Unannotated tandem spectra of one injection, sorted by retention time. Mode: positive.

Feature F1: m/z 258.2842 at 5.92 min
101.9346 = 29
133.0070 = 35
133.0872 = 68
134.0949 = 29
139.0443 = 30
140.9210 = 32
146.0970 = 100
148.1225 = 28
160.0482 = 37
161.0266 = 31
173.9285 = 35
184.1216 = 29
198.9193 = 46
199.9243 = 39
211.0618 = 37
217.9497 = 31
220.1590 = 37
223.9523 = 34

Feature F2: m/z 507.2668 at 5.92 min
137.0566 = 79
207.0990 = 81
234.2211 = 85
248.0409 = 83
271.1397 = 88
272.0614 = 85
278.0159 = 75
279.1553 = 88
289.1428 = 75
296.9003 = 75
302.1636 = 79
309.1296 = 85
310.3521 = 100
344.9287 = 94
395.8867 = 83
406.8237 = 85
420.2647 = 81
468.9792 = 75

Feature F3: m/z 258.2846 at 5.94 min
91.0644 = 51
97.9908 = 52
111.0812 = 49
133.0871 = 100
134.0995 = 59
135.0762 = 55
136.9168 = 59
136.9903 = 55
155.9057 = 56
158.0978 = 72
163.0789 = 57
178.1298 = 59
186.9220 = 49
193.0725 = 49
213.0966 = 59
216.9417 = 52
222.9349 = 51
225.0677 = 58

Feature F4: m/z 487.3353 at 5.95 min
110.0745 = 69
123.1255 = 100
129.0679 = 84
131.0540 = 77
137.1055 = 77
175.1487 = 84
213.1663 = 77
215.1880 = 82
224.1311 = 76
258.9507 = 73
317.1703 = 89
357.1521 = 79
410.3117 = 82
429.9245 = 74
442.8547 = 74
444.3176 = 86
445.2808 = 76
479.7339 = 87

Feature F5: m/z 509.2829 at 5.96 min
142.9391 = 87
159.1181 = 85
165.1239 = 92
219.0356 = 83
231.1793 = 89
245.0412 = 91
259.0888 = 83
263.1217 = 98
286.1457 = 81
299.8677 = 98
320.1338 = 91
328.2433 = 77
346.8726 = 83
364.9696 = 100
366.8809 = 79
396.3665 = 96
435.4395 = 75
489.3024 = 85

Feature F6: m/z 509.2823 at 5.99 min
133.0876 = 80
185.0413 = 81
215.0567 = 81
239.2036 = 76
287.1533 = 96
292.1666 = 78
305.2059 = 93
350.2243 = 78
350.3137 = 100
353.2366 = 78
358.8398 = 85
380.3102 = 87
387.4307 = 89
407.8607 = 78
409.1682 = 81
428.8363 = 83
467.1285 = 78
507.2148 = 94

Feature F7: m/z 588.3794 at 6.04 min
98.9765 = 17
104.1133 = 17
173.0768 = 20
177.0928 = 15
179.1423 = 17
184.0721 = 100
271.0549 = 18
349.1337 = 19
400.0005 = 16
404.9877 = 16
436.8111 = 15
478.7671 = 17
488.3079 = 23
489.2011 = 16
497.8096 = 17
500.0369 = 20
521.5507 = 18
531.3415 = 20

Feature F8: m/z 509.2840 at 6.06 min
139.0585 = 69
141.1481 = 67
147.0201 = 72
155.0942 = 70
199.0306 = 87
250.2465 = 64
256.1688 = 64
269.9189 = 73
273.1493 = 66
295.1951 = 70
370.8638 = 75
384.0920 = 95
390.1342 = 67
401.8414 = 100
428.3374 = 67
438.2055 = 69
455.0039 = 69
462.7507 = 69

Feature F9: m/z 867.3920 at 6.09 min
147.1045 = 6
159.1004 = 5
241.7743 = 6
246.0701 = 6
330.8769 = 5
367.2961 = 4
371.1549 = 4
451.2162 = 5
453.1038 = 5
453.1668 = 100
453.2944 = 5
453.4004 = 5
454.1729 = 45
455.0662 = 5
455.1679 = 21
456.1660 = 4
501.7469 = 5
670.6476 = 5

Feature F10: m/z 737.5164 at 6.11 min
299.0372 = 32
305.1497 = 33
325.2029 = 35
388.8455 = 33
431.2170 = 29
437.1908 = 100
437.3223 = 46
438.1951 = 62
453.1673 = 46
467.9841 = 28
502.8529 = 31
521.3682 = 29
596.5628 = 33
597.7203 = 29
645.1224 = 28
673.2838 = 27
687.5502 = 42
699.0164 = 36

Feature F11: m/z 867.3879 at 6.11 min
307.1801 = 29
341.2458 = 28
437.1849 = 42
447.1833 = 26
452.1678 = 40
453.1667 = 100
454.1677 = 46
455.1550 = 30
455.1946 = 37
486.7955 = 28
571.3856 = 27
577.7355 = 30
593.1890 = 27
668.2373 = 28
774.0292 = 33
775.7412 = 27
809.0468 = 31
865.5300 = 31

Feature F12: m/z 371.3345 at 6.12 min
98.9764 = 32
118.0270 = 28
122.1007 = 26
126.9713 = 23
131.0038 = 26
145.0166 = 27
176.0374 = 26
184.0379 = 23
195.0428 = 33
201.0093 = 24
201.0290 = 23
241.9816 = 33
251.8609 = 37
268.2640 = 100
271.8612 = 26
274.8557 = 26
292.8979 = 30
304.8890 = 23

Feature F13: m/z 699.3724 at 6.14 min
118.0702 = 87
133.0987 = 81
135.1192 = 92
149.1293 = 90
164.0614 = 77
171.1260 = 85
183.1182 = 75
192.1498 = 90
197.1339 = 87
268.2091 = 100
343.2045 = 81
358.6618 = 77
402.2240 = 96
437.2222 = 83
453.1796 = 81
505.2209 = 77
539.3486 = 83
556.5630 = 85

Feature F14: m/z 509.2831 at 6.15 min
88.9496 = 47
133.0667 = 52
147.0296 = 62
156.0374 = 46
193.0531 = 48
222.1065 = 46
254.1243 = 46
263.1213 = 100
289.1461 = 58
341.2899 = 49
369.8790 = 50
371.1740 = 50
380.0585 = 47
411.1586 = 47
421.0240 = 52
441.0093 = 44
451.2540 = 60
490.0548 = 49

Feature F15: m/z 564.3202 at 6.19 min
104.1062 = 100
132.9750 = 24
146.9808 = 79
147.9847 = 25
166.9961 = 25
226.1651 = 28
261.1045 = 32
275.1629 = 27
295.8932 = 30
359.2660 = 28
375.0920 = 24
382.2404 = 33
396.0970 = 26
419.2010 = 24
505.2358 = 85
505.6647 = 31
506.2364 = 59
562.1844 = 27

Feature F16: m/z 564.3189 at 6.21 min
104.1056 = 79
144.9952 = 24
146.9835 = 32
176.9949 = 20
218.9885 = 26
223.0957 = 23
278.1505 = 23
298.1332 = 24
331.2516 = 28
376.8365 = 22
382.2404 = 24
469.8294 = 21
505.2320 = 100
506.2440 = 45
509.2563 = 24
515.6631 = 21
549.8746 = 22
561.3622 = 21

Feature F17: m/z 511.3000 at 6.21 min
120.0685 = 63
121.1045 = 64
175.1199 = 67
186.1285 = 64
207.1051 = 60
239.1327 = 71
247.2207 = 75
251.1574 = 60
255.1220 = 70
289.1771 = 60
303.2063 = 74
349.1151 = 75
363.1848 = 60
411.2279 = 71
419.1400 = 73
430.8376 = 81
470.1832 = 70
509.2742 = 100

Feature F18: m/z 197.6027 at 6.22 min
106.9942 = 52
116.9774 = 45
120.9555 = 41
121.0672 = 41
132.8374 = 36
135.0834 = 39
138.9510 = 66
139.0056 = 42
140.9626 = 79
156.0806 = 100
156.9616 = 91
158.9669 = 76
159.0698 = 45
165.0849 = 67
168.0808 = 52
172.9145 = 38
174.9721 = 49
177.0884 = 65

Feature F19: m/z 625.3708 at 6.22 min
104.1085 = 40
262.9571 = 37
321.1688 = 40
374.9997 = 37
399.2430 = 54
401.2643 = 43
439.0395 = 45
455.2420 = 40
490.8269 = 46
493.7548 = 50
527.0698 = 45
542.2657 = 36
580.2740 = 37
607.3464 = 100
607.3804 = 50
608.3513 = 46
622.2887 = 42
625.3615 = 60

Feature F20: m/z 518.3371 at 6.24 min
104.1075 = 48
123.0416 = 12
125.0032 = 12
184.0728 = 100
236.9859 = 12
263.2345 = 12
299.1750 = 14
311.9637 = 12
313.0685 = 14
335.1883 = 13
335.2563 = 12
394.2609 = 17
395.4355 = 14
430.2837 = 13
442.9888 = 16
450.1683 = 15
500.3480 = 14
501.3235 = 12

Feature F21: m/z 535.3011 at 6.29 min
120.0901 = 61
153.0066 = 66
166.2072 = 71
175.0063 = 63
219.0205 = 100
235.1326 = 79
255.1946 = 60
259.0819 = 60
284.1689 = 61
292.1320 = 74
295.1195 = 81
307.0300 = 63
314.8421 = 63
363.1689 = 69
407.4500 = 60
409.0626 = 73
419.2411 = 66
495.8169 = 71

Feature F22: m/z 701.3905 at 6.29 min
88.0116 = 76
120.9969 = 67
171.1315 = 74
242.0713 = 76
287.2485 = 83
295.1127 = 71
353.1835 = 69
385.2469 = 79
392.9851 = 90
393.3153 = 74
410.1341 = 67
442.7120 = 74
511.2874 = 100
512.1339 = 79
526.6165 = 76
531.3130 = 74
580.7098 = 72
608.9789 = 91

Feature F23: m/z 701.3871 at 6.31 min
133.0920 = 87
163.0586 = 82
231.1760 = 70
286.3070 = 64
287.2339 = 95
305.2472 = 82
325.1707 = 72
351.1855 = 66
359.6843 = 92
379.2818 = 100
402.2243 = 77
407.0928 = 72
417.8326 = 85
438.1886 = 66
438.2220 = 93
510.0105 = 70
548.9922 = 80
559.0831 = 69

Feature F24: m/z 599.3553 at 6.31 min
141.0180 = 28
165.0930 = 20
191.1718 = 23
256.0858 = 25
280.1639 = 18
285.2169 = 23
286.1959 = 19
293.1843 = 18
331.1884 = 35
337.1007 = 23
337.2867 = 20
377.2672 = 27
412.0068 = 21
415.8414 = 21
423.3150 = 100
424.3228 = 28
513.6127 = 20
599.3485 = 18

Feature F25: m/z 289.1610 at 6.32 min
74.0810 = 22
105.0691 = 26
107.0862 = 22
113.0576 = 20
120.0837 = 28
133.0668 = 24
135.9475 = 21
141.0299 = 34
157.1034 = 21
159.0779 = 23
178.0502 = 24
200.9333 = 28
205.0477 = 24
216.9052 = 24
233.1497 = 50
249.1848 = 100
250.1843 = 32
272.1733 = 21

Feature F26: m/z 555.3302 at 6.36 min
96.8848 = 17
129.0567 = 19
135.1180 = 18
163.0257 = 16
194.9993 = 16
211.0880 = 16
220.9366 = 17
226.0782 = 17
233.0950 = 17
268.2636 = 18
287.1564 = 16
289.1511 = 100
360.2622 = 16
389.0578 = 16
438.1013 = 21
454.7832 = 16
461.1995 = 17
509.3547 = 17

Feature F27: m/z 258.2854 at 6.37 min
82.0570 = 39
98.9725 = 54
99.0438 = 48
125.9419 = 42
134.9492 = 44
140.0861 = 40
157.9403 = 39
164.0565 = 42
171.1053 = 61
177.0187 = 38
184.1078 = 46
186.1339 = 38
214.9283 = 37
234.9440 = 41
236.9546 = 47
240.2636 = 42
256.2044 = 100
256.2941 = 71

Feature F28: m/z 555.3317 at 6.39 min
107.0882 = 15
134.9793 = 14
163.1604 = 17
173.1448 = 15
177.0373 = 17
195.0003 = 20
233.0962 = 24
279.1191 = 15
287.1397 = 15
289.1548 = 100
290.1538 = 34
297.0584 = 16
301.1753 = 16
307.1678 = 25
357.1751 = 19
418.9973 = 15
422.0216 = 19
468.4757 = 15

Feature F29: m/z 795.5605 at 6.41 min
164.9245 = 93
307.1526 = 74
343.1646 = 61
365.2891 = 68
379.2125 = 65
404.3071 = 63
449.2192 = 72
457.3976 = 68
461.0870 = 77
495.2552 = 77
528.8259 = 86
589.6662 = 79
650.9868 = 72
660.0573 = 81
679.3511 = 63
718.3403 = 65
741.4720 = 100
789.6069 = 79

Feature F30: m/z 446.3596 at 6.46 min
115.0556 = 15
144.0977 = 16
149.1295 = 16
154.0845 = 16
162.1019 = 17
192.1086 = 16
193.2026 = 17
236.1500 = 100
237.1576 = 16
241.1064 = 18
241.1898 = 15
246.0702 = 16
247.1266 = 18
260.9565 = 15
289.1602 = 18
289.9117 = 20
326.1549 = 18
428.3394 = 24

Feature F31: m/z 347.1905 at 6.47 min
94.1248 = 38
131.0004 = 100
135.0995 = 42
146.9936 = 38
156.0351 = 52
158.9960 = 43
170.9961 = 35
173.0139 = 61
177.0054 = 68
180.9636 = 44
183.0377 = 45
219.0179 = 37
227.0209 = 40
292.1222 = 39
295.1850 = 40
298.0644 = 38
300.1331 = 39
345.1805 = 41

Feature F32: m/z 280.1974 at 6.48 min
102.9318 = 19
109.1021 = 28
117.0799 = 17
119.0920 = 19
133.0622 = 24
133.0783 = 16
138.1330 = 17
148.0524 = 16
150.0908 = 35
162.9495 = 16
165.1136 = 16
172.9563 = 17
184.0759 = 16
186.9194 = 18
187.1154 = 16
195.0948 = 34
224.1279 = 100
266.0808 = 16

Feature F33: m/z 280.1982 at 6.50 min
104.1073 = 25
109.1038 = 14
115.0247 = 14
123.1170 = 13
134.9424 = 15
150.0923 = 20
152.1147 = 14
154.9408 = 13
162.9437 = 21
180.0692 = 21
181.0374 = 15
184.0790 = 22
193.0950 = 15
194.0823 = 26
195.0910 = 31
224.1285 = 100
225.1268 = 19
243.0484 = 16

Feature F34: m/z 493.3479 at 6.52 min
97.0998 = 27
125.1325 = 21
150.0767 = 21
176.1539 = 19
184.0712 = 70
236.1485 = 80
239.2365 = 100
257.2435 = 28
264.1980 = 20
281.1013 = 24
289.1540 = 27
311.2592 = 24
313.2725 = 76
314.2813 = 30
391.2794 = 21
437.1941 = 20
478.3567 = 22
491.3387 = 20

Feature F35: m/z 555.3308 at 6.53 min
117.0648 = 5
123.0860 = 5
145.1007 = 5
163.1453 = 6
173.1082 = 5
177.0255 = 12
183.1147 = 9
233.0918 = 33
234.0928 = 5
288.1323 = 5
289.1537 = 100
290.1574 = 15
290.2070 = 5
291.1543 = 8
291.2050 = 6
307.1671 = 9
347.6763 = 6
539.2790 = 8

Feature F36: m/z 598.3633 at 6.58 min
133.0830 = 28
177.0982 = 28
181.1149 = 25
185.1333 = 32
194.1190 = 30
226.9561 = 25
242.2874 = 36
289.1650 = 47
291.1115 = 26
299.1858 = 26
332.1815 = 100
333.1585 = 25
333.2448 = 39
335.1568 = 27
335.2305 = 30
454.8261 = 26
537.1012 = 25
596.3861 = 25

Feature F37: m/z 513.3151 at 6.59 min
113.0767 = 63
124.0483 = 73
147.0298 = 85
161.1405 = 67
163.0816 = 67
167.1453 = 64
201.0123 = 73
278.9894 = 64
284.1492 = 100
315.1746 = 69
339.1941 = 63
340.1625 = 61
342.2507 = 61
355.3643 = 69
378.1743 = 69
379.2240 = 66
432.7232 = 67
511.2972 = 69

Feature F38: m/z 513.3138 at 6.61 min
179.1113 = 80
185.0627 = 55
187.1098 = 57
205.0106 = 53
229.2252 = 55
239.0586 = 60
242.1520 = 60
272.0516 = 69
289.2106 = 59
303.2753 = 77
313.1530 = 100
327.2161 = 57
374.0016 = 60
377.8181 = 60
392.3505 = 55
407.3017 = 68
424.2812 = 55
446.9815 = 57

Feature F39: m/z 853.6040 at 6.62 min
135.0508 = 69
175.0618 = 65
226.9408 = 60
234.1146 = 66
391.2986 = 63
405.2236 = 66
472.1527 = 53
513.2834 = 100
530.2542 = 44
581.3196 = 50
608.2330 = 57
725.3873 = 62
729.5745 = 59
770.9428 = 81
784.7534 = 59
807.9825 = 75
808.0511 = 69
851.0523 = 46

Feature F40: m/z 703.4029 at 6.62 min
160.1112 = 79
261.1654 = 67
310.1243 = 72
312.9347 = 63
313.3115 = 72
321.1741 = 74
377.2766 = 68
379.2818 = 74
415.2775 = 100
421.1695 = 68
438.9722 = 81
502.7951 = 98
524.9055 = 65
529.2830 = 75
547.3659 = 84
572.2092 = 70
613.7874 = 75
640.3002 = 75

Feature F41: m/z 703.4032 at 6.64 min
184.0758 = 74
195.1050 = 100
290.9225 = 76
320.9032 = 77
334.2816 = 76
340.1807 = 73
360.1828 = 81
366.2213 = 69
371.2739 = 65
381.1720 = 76
394.1859 = 74
422.2912 = 61
432.8348 = 68
473.2477 = 63
554.8043 = 68
652.3326 = 61
686.9716 = 63
701.4396 = 69

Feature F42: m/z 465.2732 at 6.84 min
133.0644 = 55
155.0119 = 67
173.0269 = 72
175.0723 = 59
216.0471 = 60
221.1052 = 69
224.9842 = 59
264.3239 = 60
286.3105 = 55
300.9852 = 55
311.2524 = 56
340.0118 = 74
352.2419 = 73
400.9959 = 56
410.3239 = 60
419.1756 = 60
437.1898 = 56
463.2566 = 100

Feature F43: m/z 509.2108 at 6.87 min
139.0585 = 23
145.0790 = 21
150.9473 = 34
168.9577 = 27
184.0744 = 27
195.0045 = 81
206.9794 = 34
242.9925 = 56
313.2733 = 34
314.2801 = 24
341.1805 = 100
342.1870 = 47
397.2054 = 24
449.1715 = 42
477.1713 = 44
478.1727 = 27
507.2777 = 36
507.3366 = 21

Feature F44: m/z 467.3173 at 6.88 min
113.0015 = 30
134.9822 = 30
149.1174 = 28
155.0163 = 30
169.0277 = 41
184.0786 = 33
187.1562 = 30
241.1930 = 28
267.2128 = 44
280.1642 = 28
285.2240 = 48
314.2954 = 29
351.2902 = 31
359.2593 = 100
390.0204 = 28
465.2458 = 46
465.2804 = 32
465.3404 = 33

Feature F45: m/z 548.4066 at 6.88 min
162.1223 = 28
184.0764 = 24
194.0779 = 21
224.9813 = 21
230.1182 = 23
236.1492 = 100
237.1584 = 23
263.1216 = 22
275.1761 = 22
279.1257 = 24
291.1603 = 22
317.9758 = 22
341.1749 = 23
407.3261 = 22
417.3163 = 21
460.2538 = 23
487.3583 = 29
545.3566 = 25

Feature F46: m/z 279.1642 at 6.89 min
101.9485 = 11
104.9589 = 11
116.0248 = 13
119.0847 = 11
121.0263 = 16
121.1000 = 23
136.9343 = 13
148.0378 = 12
149.0242 = 100
151.0094 = 12
160.0534 = 11
167.0295 = 13
168.0290 = 40
169.0342 = 16
173.0348 = 12
179.0023 = 18
224.1291 = 13
234.8675 = 12

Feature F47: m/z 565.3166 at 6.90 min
191.0096 = 16
223.0866 = 16
226.0723 = 17
231.0279 = 16
249.0092 = 16
272.1569 = 16
286.3139 = 21
293.1606 = 17
309.1719 = 16
336.2146 = 15
338.1758 = 16
339.2846 = 100
341.1877 = 15
361.0711 = 17
443.2697 = 15
447.0154 = 17
506.2735 = 16
563.3878 = 23

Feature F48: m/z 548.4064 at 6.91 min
158.9675 = 22
184.0691 = 21
213.0822 = 23
236.1499 = 100
253.1357 = 22
270.3147 = 22
279.1556 = 22
295.1541 = 23
301.1525 = 49
309.8757 = 22
322.2096 = 29
331.1197 = 22
366.1339 = 22
399.2324 = 25
423.5070 = 23
493.7810 = 22
530.3831 = 38
548.3987 = 95

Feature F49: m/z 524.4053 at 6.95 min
174.0283 = 20
181.1200 = 20
211.0968 = 24
236.1497 = 100
279.1853 = 24
283.0462 = 20
315.1955 = 20
329.1811 = 21
329.3003 = 25
347.1798 = 22
363.2411 = 20
391.0741 = 21
402.9710 = 20
413.2114 = 21
449.1957 = 29
468.2942 = 21
506.3793 = 46
522.5814 = 40

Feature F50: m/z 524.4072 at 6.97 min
95.0850 = 19
117.0841 = 17
144.1014 = 25
172.8541 = 18
236.1508 = 100
269.1299 = 20
274.1468 = 24
285.0067 = 21
302.9011 = 27
329.1740 = 18
381.1408 = 18
417.9506 = 22
431.1842 = 25
435.3269 = 18
449.2018 = 21
452.9216 = 20
506.3785 = 38
507.3930 = 25

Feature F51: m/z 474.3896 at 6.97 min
101.0604 = 11
144.1035 = 12
169.0207 = 11
173.2128 = 10
213.9837 = 13
236.1074 = 13
236.1507 = 100
237.1494 = 22
259.0789 = 12
261.0432 = 11
330.8842 = 11
363.1768 = 11
369.2956 = 10
394.2135 = 11
403.2007 = 11
416.2840 = 11
456.3655 = 16
471.7722 = 10

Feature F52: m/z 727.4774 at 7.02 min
223.0899 = 50
249.1429 = 52
289.2111 = 60
307.2226 = 54
331.1527 = 55
335.2180 = 49
339.1395 = 49
375.2389 = 100
394.7597 = 63
407.0092 = 54
410.8731 = 61
492.3586 = 52
507.7127 = 55
564.2728 = 54
608.7988 = 50
613.9858 = 80
634.3222 = 51
718.5222 = 52

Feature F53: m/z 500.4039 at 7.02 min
127.1152 = 10
156.0427 = 16
157.0937 = 13
174.0943 = 12
205.1364 = 12
222.9116 = 10
225.1279 = 14
236.1485 = 100
239.7858 = 11
243.2097 = 13
261.1139 = 10
277.2173 = 10
377.0532 = 10
433.2166 = 11
438.3978 = 18
445.2714 = 12
482.3805 = 24
498.1876 = 10

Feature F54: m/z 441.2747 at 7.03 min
156.1347 = 85
222.1426 = 75
223.1375 = 80
234.1150 = 85
258.2759 = 71
273.1464 = 73
292.1769 = 73
295.1237 = 83
321.0963 = 75
357.2694 = 75
365.8640 = 81
371.1582 = 85
374.1679 = 83
379.8603 = 73
384.2807 = 85
432.7155 = 100
438.7735 = 75
439.2316 = 81

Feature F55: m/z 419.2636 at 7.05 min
133.0853 = 66
179.1036 = 69
205.1420 = 90
222.1544 = 76
258.1479 = 74
270.3280 = 94
296.1263 = 71
297.0586 = 71
301.1617 = 85
302.8461 = 76
328.0884 = 71
352.9075 = 81
361.1206 = 72
361.1963 = 66
376.8637 = 66
417.1594 = 68
417.2198 = 69
417.2496 = 100

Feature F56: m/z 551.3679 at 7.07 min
133.0967 = 23
137.0567 = 18
156.0799 = 17
179.0875 = 18
231.8394 = 20
233.1899 = 27
236.1496 = 18
270.3148 = 100
271.3165 = 48
291.1400 = 17
301.1400 = 51
336.1731 = 18
371.4429 = 20
435.3148 = 19
438.1015 = 17
443.3243 = 19
548.4055 = 18
549.2959 = 17

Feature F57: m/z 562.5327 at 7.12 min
126.0267 = 5
149.0225 = 5
151.9352 = 4
209.1927 = 4
270.3158 = 100
271.3189 = 44
272.3200 = 4
279.0556 = 5
286.3085 = 5
301.0989 = 4
333.2379 = 5
334.9258 = 5
335.1407 = 4
349.1518 = 5
391.1370 = 5
441.2937 = 4
518.0605 = 4
545.4954 = 5

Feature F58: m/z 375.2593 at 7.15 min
123.1190 = 34
148.0427 = 27
154.9877 = 30
165.0573 = 25
169.1015 = 25
185.0887 = 38
193.0782 = 28
198.1135 = 34
207.0562 = 26
262.1249 = 29
263.0829 = 25
289.1430 = 48
293.1436 = 25
293.1696 = 36
315.1979 = 50
317.1908 = 48
359.1524 = 25
375.2556 = 100

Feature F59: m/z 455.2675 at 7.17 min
113.0030 = 40
115.0793 = 25
119.0870 = 100
121.0629 = 25
126.0538 = 28
131.0793 = 49
133.1000 = 37
139.0774 = 26
149.0960 = 29
161.1306 = 26
165.0908 = 28
170.0347 = 28
190.1581 = 29
286.1709 = 27
293.0485 = 26
342.2640 = 30
371.1671 = 29
412.1611 = 30

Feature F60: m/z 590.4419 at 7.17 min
105.0692 = 31
133.0861 = 44
177.1063 = 42
235.1254 = 39
237.1126 = 31
270.3103 = 29
301.1465 = 57
317.1320 = 38
319.1668 = 100
320.1711 = 60
321.2089 = 40
329.2179 = 29
331.2212 = 33
379.2184 = 30
419.1077 = 31
451.2847 = 31
464.3282 = 34
588.3480 = 31

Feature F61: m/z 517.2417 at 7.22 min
100.9626 = 39
123.1125 = 40
125.0947 = 37
145.0456 = 40
212.9939 = 70
223.1077 = 43
231.0056 = 81
293.1722 = 52
299.0826 = 39
323.0858 = 42
328.8748 = 37
343.2201 = 38
348.2754 = 42
381.3085 = 43
432.3098 = 42
485.0679 = 41
485.2050 = 100
486.2094 = 52

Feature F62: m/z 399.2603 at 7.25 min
98.9784 = 67
114.0934 = 78
119.0849 = 64
123.1168 = 64
133.0691 = 73
149.0129 = 69
153.0607 = 64
196.0877 = 66
229.1108 = 84
284.3539 = 69
286.3154 = 100
310.0859 = 70
310.2016 = 64
319.1693 = 73
319.1977 = 67
321.1707 = 67
328.1205 = 66
356.8327 = 69

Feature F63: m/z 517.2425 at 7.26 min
139.1125 = 39
156.9673 = 45
165.0905 = 39
175.1224 = 39
184.0748 = 43
191.0178 = 41
212.9950 = 43
217.0811 = 44
235.1329 = 46
256.0987 = 47
269.9745 = 39
274.1008 = 40
293.1760 = 67
332.2216 = 60
366.1948 = 43
444.1836 = 38
485.2071 = 100
515.2840 = 41

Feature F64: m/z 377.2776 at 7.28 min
105.0745 = 65
107.0540 = 65
107.0866 = 80
111.0435 = 44
113.0640 = 40
119.0880 = 69
131.0831 = 100
135.0393 = 41
147.1142 = 46
183.1126 = 42
187.1538 = 73
201.1623 = 46
254.1975 = 45
278.2186 = 44
295.1609 = 47
375.2210 = 47
375.2496 = 54
375.2789 = 85

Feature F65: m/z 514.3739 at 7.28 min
101.0965 = 38
117.0910 = 100
137.1079 = 49
155.1090 = 44
167.0141 = 48
224.9783 = 57
249.0075 = 46
255.1522 = 39
270.9171 = 40
281.1343 = 42
284.3336 = 40
291.1975 = 39
362.1724 = 58
371.2518 = 44
389.2508 = 60
434.0863 = 44
452.1997 = 48
512.2174 = 49

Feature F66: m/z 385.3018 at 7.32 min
109.0621 = 57
133.9844 = 52
149.0590 = 57
163.1502 = 59
193.0560 = 54
193.1583 = 51
196.2131 = 52
240.1801 = 52
270.9302 = 48
284.3337 = 63
288.0914 = 72
299.9605 = 57
329.1921 = 56
330.3523 = 60
341.1909 = 100
350.8723 = 50
367.2009 = 50
377.1376 = 62

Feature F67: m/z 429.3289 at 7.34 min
119.0847 = 59
121.0978 = 56
169.0278 = 100
232.1394 = 56
255.1536 = 63
257.1508 = 55
269.1673 = 55
277.0976 = 59
289.1464 = 59
301.2546 = 58
307.2570 = 60
311.1804 = 53
312.3119 = 70
331.1646 = 59
359.2429 = 55
367.3000 = 71
371.2605 = 62
387.2462 = 55

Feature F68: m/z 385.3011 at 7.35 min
95.0810 = 51
109.0641 = 100
109.1057 = 86
121.0671 = 59
153.0570 = 54
163.1468 = 52
181.0477 = 94
181.0852 = 44
192.1416 = 45
215.1002 = 45
253.9404 = 48
263.8742 = 53
279.1188 = 45
285.1833 = 45
294.0914 = 66
297.3394 = 48
324.3314 = 49
343.3116 = 47

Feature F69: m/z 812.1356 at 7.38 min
133.1058 = 34
152.0506 = 35
184.0758 = 36
267.1498 = 30
318.0005 = 28
357.1410 = 31
371.9492 = 26
373.9633 = 41
381.1720 = 39
416.0364 = 28
420.1834 = 28
528.4318 = 29
556.0745 = 26
557.1226 = 30
656.3853 = 28
693.2615 = 33
734.1353 = 33
812.1248 = 100

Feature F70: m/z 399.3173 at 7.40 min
109.1017 = 73
113.0641 = 67
121.0607 = 59
133.1013 = 70
153.0882 = 60
163.1122 = 60
174.9198 = 56
177.1300 = 68
202.0833 = 73
210.0543 = 66
238.9174 = 62
286.3145 = 77
289.1467 = 56
289.2110 = 64
290.2113 = 100
292.2381 = 60
298.2192 = 60
366.4095 = 58

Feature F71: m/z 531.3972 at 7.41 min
104.1105 = 64
117.0907 = 64
173.0061 = 63
191.0620 = 65
198.9774 = 60
223.8723 = 93
233.1201 = 60
251.0818 = 76
290.2205 = 58
300.1781 = 64
349.1715 = 100
372.1800 = 60
375.2581 = 65
383.1373 = 63
411.6964 = 74
415.1929 = 96
473.2935 = 82
475.2967 = 60

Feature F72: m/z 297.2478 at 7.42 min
104.1165 = 26
107.0450 = 26
107.0820 = 31
109.1182 = 100
112.9942 = 24
135.0463 = 30
141.0252 = 28
153.0068 = 42
161.9905 = 30
167.0347 = 27
175.0856 = 31
185.1158 = 28
197.0839 = 28
209.1205 = 25
213.2072 = 37
221.1112 = 29
244.9071 = 27
270.1348 = 25

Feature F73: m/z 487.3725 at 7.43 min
98.9864 = 67
107.0697 = 59
123.0748 = 74
175.0777 = 59
237.0719 = 67
238.1426 = 58
247.8907 = 57
257.0966 = 62
295.1199 = 72
306.9083 = 64
309.2015 = 100
315.1675 = 75
328.7373 = 58
357.3743 = 57
374.8761 = 59
375.2115 = 70
429.2809 = 61
443.3284 = 57

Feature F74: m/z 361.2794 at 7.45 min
125.0989 = 82
141.0936 = 87
154.1215 = 67
183.0806 = 90
186.1309 = 70
193.1140 = 95
222.8962 = 64
249.1801 = 64
251.1192 = 69
268.3037 = 79
269.3010 = 66
287.1225 = 77
300.1913 = 100
303.1920 = 69
307.3615 = 66
308.1436 = 75
346.9314 = 77
359.1861 = 67

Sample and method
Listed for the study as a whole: Acropora, Porites
Acquired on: maXis
Preparation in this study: Tissue discs extracted in 70% methanol/30% water; Bruker maXis qTOF, water-acetonitrile gradient with 0.1% formic acid, 0.5 ml/min, positive mode data-dependent MS/MS.
Extract: 70% methanol
Material: coral or algae tissue disc
Method: maXis qTOF positive mode
Transect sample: E
Setting: Starbuck island
Dataset: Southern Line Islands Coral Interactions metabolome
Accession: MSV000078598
